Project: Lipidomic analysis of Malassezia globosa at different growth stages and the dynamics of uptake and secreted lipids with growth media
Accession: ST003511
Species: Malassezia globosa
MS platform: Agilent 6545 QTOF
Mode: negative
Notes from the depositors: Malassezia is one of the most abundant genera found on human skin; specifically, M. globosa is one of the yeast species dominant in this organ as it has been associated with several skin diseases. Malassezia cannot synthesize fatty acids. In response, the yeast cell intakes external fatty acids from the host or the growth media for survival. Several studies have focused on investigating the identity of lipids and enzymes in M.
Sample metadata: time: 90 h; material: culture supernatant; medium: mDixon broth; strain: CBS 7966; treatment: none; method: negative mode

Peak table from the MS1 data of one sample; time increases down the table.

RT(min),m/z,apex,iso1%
5.59,221.024,1.0e3,-
5.61,113.003,1.1e3,-
5.65,263.036,1.1e3,-
5.68,174.025,1.2e3,-
5.70,177.016,1.1e3,-
5.72,219.030,1.5e3,-
5.73,107.025,1.4e3,-
5.76,146.012,1.1e3,-
5.77,227.202,1.7e3,-
5.78,255.234,1.6e3,-
5.78,223.798,1.2e3,-
5.78,191.017,9.3e2,-
5.80,247.025,1.2e3,-
5.80,116.025,1.3e3,-
5.82,174.828,1.4e3,-
5.82,1504.930,9.6e2,-
5.83,129.021,1.5e3,-
5.83,230.016,9.4e2,-
5.84,140.026,9.3e2,-
5.85,104.997,9.7e2,-
5.86,132.021,9.4e2,-
5.88,881.550,1.4e3,70
5.88,793.497,1.4e3,-
5.89,925.574,1.0e3,52
5.90,837.524,1.2e3,49
5.90,221.800,1.1e3,-
5.90,705.445,9.2e2,-
5.90,749.470,1.3e3,41
5.90,384.294,1.3e3,-
5.91,428.302,1.1e3,-
5.91,503.126,1.1e3,-
5.91,139.007,1.0e3,-
5.92,383.298,9.5e2,-
5.92,425.265,9.9e2,-
5.92,366.283,9.3e2,-
5.93,408.276,1.2e3,-
5.93,403.283,1.2e3,-
5.95,825.554,1.3e3,39
5.95,219.028,1.1e3,-
5.95,354.303,9.4e2,-
6.00,232.012,1.2e3,-
6.00,104.997,9.7e2,-
6.02,160.008,9.4e2,-
6.02,221.799,1.1e3,-
6.02,161.004,9.7e2,-
6.03,107.025,1.5e3,-
6.05,149.004,9.4e2,-
6.07,171.831,1.2e3,-
6.07,148.007,1.1e3,-
6.07,797.529,9.8e2,46
6.07,221.024,9.8e2,-
6.08,969.008,1.1e3,-
6.08,754.507,9.8e2,-
6.09,709.476,2.2e3,48
6.09,218.929,1.0e3,-
6.10,753.502,1.7e3,-
6.16,134.036,1.0e3,-
6.20,129.021,1.5e3,-
6.21,303.234,1.1e3,-
6.21,262.039,1.1e3,-
6.23,130.000,2.2e3,-
6.23,175.021,1.7e3,-
6.23,220.027,1.5e3,-
6.23,176.020,9.4e2,-
6.26,119.025,1.5e3,-
6.28,248.025,1.8e3,-
6.28,221.024,1.1e3,-
6.28,177.017,1.5e3,-
6.31,201.023,1.8e3,-
6.31,103.002,1.2e3,-
6.31,217.035,9.8e2,-
6.32,246.027,1.3e3,-
6.33,174.007,1.9e3,-
6.33,174.024,1.6e3,-
6.33,187.003,1.7e3,-
6.34,156.014,1.2e3,-
6.34,983.994,9.2e2,-
6.35,247.024,1.6e3,-
6.35,779.547,9.7e2,37
6.36,263.036,9.3e2,-
6.36,822.589,1.1e3,56
6.37,147.009,1.3e3,-
6.37,380.318,1.0e3,-
6.38,235.022,1.1e3,-
6.39,428.319,1.1e3,41
6.42,340.205,1.2e3,-
6.42,313.218,9.2e2,-
6.43,409.280,1.6e3,-
6.43,429.268,1.2e3,-
6.43,265.148,1.0e3,-
6.43,489.280,1.0e3,-
6.43,239.060,2.3e3,-
6.43,417.323,1.2e3,-
6.44,293.179,1.9e3,26
6.44,421.228,1.3e3,-
6.44,423.296,1.2e3,-
6.44,354.302,1.1e3,-
6.44,223.028,1.3e3,-
6.46,253.218,1.5e3,-
6.46,139.007,1.5e3,-
6.46,109.041,1.2e3,-
6.49,187.004,1.5e3,-
6.49,822.590,1.1e3,50
6.52,354.303,1.6e3,-
6.53,231.013,1.0e3,-
6.53,104.021,9.5e2,-
6.54,201.023,2.4e3,-
6.54,220.027,1.1e3,-
6.55,159.022,9.9e2,-
6.55,148.007,9.4e2,-
6.57,128.002,9.9e2,-
6.58,233.009,2.3e3,-
6.59,249.021,1.7e3,-
6.60,232.013,1.4e3,-
6.60,217.035,1.1e3,-
6.60,368.318,1.9e3,-
6.60,429.268,1.1e3,-
6.61,247.024,1.2e3,-
6.62,186.007,1.5e3,-
6.62,488.315,1.1e3,-
6.64,104.997,1.3e3,-
6.64,149.005,1.1e3,-
6.64,132.923,1.5e3,-
6.64,116.026,1.1e3,-
6.65,455.247,9.8e2,-
6.66,439.251,2.3e3,31
6.66,223.029,1.3e3,-
6.67,467.246,1.8e3,29
6.67,482.261,1.4e3,-
6.67,409.279,1.1e3,-
6.67,265.149,1.0e3,-
6.67,262.038,9.8e2,-
6.67,417.323,1.2e3,-
6.67,466.249,9.3e2,-
6.68,483.258,1.6e3,-
6.68,239.060,1.5e3,-
6.68,438.254,1.5e3,-
6.68,121.041,9.8e2,-
6.70,232.013,1.7e3,-
6.71,955.970,2.0e3,-
6.71,284.269,9.7e2,-
6.75,231.011,1.1e3,-
6.75,156.015,9.3e2,-
6.76,147.009,1.8e3,-
6.76,103.002,1.3e3,-
6.79,246.026,1.6e3,-
6.80,248.025,1.7e3,-
6.82,207.011,1.0e3,-
6.82,105.017,1.8e3,-
6.84,132.013,1.6e3,-
6.84,125.899,1.4e3,-
6.85,220.027,1.1e3,-
6.85,191.015,1.9e3,-
6.85,186.007,1.6e3,-
6.87,394.335,2.5e3,24
6.87,249.021,2.3e3,-
6.89,156.014,9.2e2,-
6.89,159.032,9.2e2,-
6.90,217.035,1.1e3,-
6.91,174.828,1.2e3,-
6.92,218.031,1.7e3,-
6.92,143.901,1.2e3,-
6.93,245.029,9.7e2,-
6.93,267.234,1.5e3,-
6.94,190.020,1.6e3,-
6.95,112.007,1.4e3,-
6.95,235.022,1.1e3,-
6.97,149.004,1.2e3,-
6.97,104.021,1.1e3,-
6.98,247.024,1.5e3,-
6.99,515.323,2.0e3,47
7.01,146.012,1.5e3,-
7.01,107.025,1.3e3,-
7.01,207.011,1.0e3,-
7.01,239.060,9.2e2,-
7.02,201.023,2.1e3,-
7.03,187.004,1.9e3,-
7.04,148.008,1.0e3,-
7.04,128.001,1.0e3,-
7.04,177.002,9.4e2,-
7.05,305.250,2.4e3,32
7.05,129.002,1.0e3,-
7.05,274.021,9.2e2,-
7.06,218.928,9.8e2,-
7.06,234.027,1.3e3,-
7.07,175.021,2.0e3,-
7.08,206.014,9.3e2,-
7.10,174.024,1.4e3,-
7.13,103.002,1.5e3,-
7.13,177.016,1.3e3,-
7.13,176.020,1.1e3,-
7.13,725.522,1.1e3,-
7.14,148.008,1.0e3,-
7.14,128.999,1.0e3,-
7.14,724.518,2.3e3,-
7.15,231.013,9.4e2,-
7.15,113.003,1.3e3,-
7.16,235.022,9.7e2,-
7.17,219.030,9.4e2,-
7.18,143.902,1.2e3,-
